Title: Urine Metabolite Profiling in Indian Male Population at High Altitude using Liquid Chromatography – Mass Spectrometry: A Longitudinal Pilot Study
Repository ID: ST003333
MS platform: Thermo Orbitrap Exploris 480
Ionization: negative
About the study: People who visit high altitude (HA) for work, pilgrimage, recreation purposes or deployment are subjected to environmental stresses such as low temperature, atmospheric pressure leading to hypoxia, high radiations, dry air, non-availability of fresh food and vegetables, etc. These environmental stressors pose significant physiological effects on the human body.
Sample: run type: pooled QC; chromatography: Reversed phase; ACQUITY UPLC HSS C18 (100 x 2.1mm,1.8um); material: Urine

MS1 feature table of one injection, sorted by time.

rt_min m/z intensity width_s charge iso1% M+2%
6.19 750.2586 4.0e6 4 - - -
6.19 778.2544 3.7e6 4 - - -
6.19 782.2863 3.4e6 6 - - -
6.19 698.2277 3.0e6 5 - - -
6.19 592.2016 2.9e6 4 - - -
6.19 306.1009 2.7e6 8 - - -
6.21 754.2541 1.0e7 5 1 25 -
6.21 640.1325 1.0e7 5 1 40 -
6.21 113.0243 1.0e7 6 - - -
6.21 796.3008 8.6e6 5 1 36 -
6.21 229.0169 6.8e6 6 - - -
6.21 188.0055 6.0e6 5 - - -
6.21 174.0554 5.4e6 5 - - -
6.21 723.1635 5.4e6 4 - - -
6.21 608.1430 5.2e6 4 - - -
6.21 700.2440 4.2e6 4 - - -
6.21 448.0543 3.9e6 6 - - -
6.21 535.1810 2.5e6 6 - - -
6.22 596.1426 1.2e7 4 1 33 -
6.22 485.2012 5.5e6 5 - - -
6.22 724.2078 5.5e6 5 1 47 -
6.22 399.1283 4.8e6 8 - - -
6.24 226.3899 9.9e6 8 - - -
6.24 172.0975 7.0e6 6 - - -
6.24 374.1161 6.5e6 21 - - -
6.24 632.2080 5.0e6 5 - - -
6.24 618.2036 4.9e6 5 - - -
6.24 587.1423 4.5e6 14 - - -
6.24 673.2152 3.7e6 5 - - -
6.24 603.1734 3.5e6 13 - - -
6.24 521.1318 2.9e6 5 - - -
6.26 743.1413 5.0e6 4 - - -
6.27 551.1424 2.0e7 7 1 18 -
6.27 111.0814 1.7e7 5 - - -
6.27 511.2757 1.7e7 4 - - -
6.27 145.0615 1.5e7 5 - - -
6.27 447.2221 1.4e7 6 - - -
6.27 392.0466 1.1e7 9 1 34 -
6.27 283.1542 9.2e6 5 - - -
6.27 266.9631 8.6e6 9 - - -
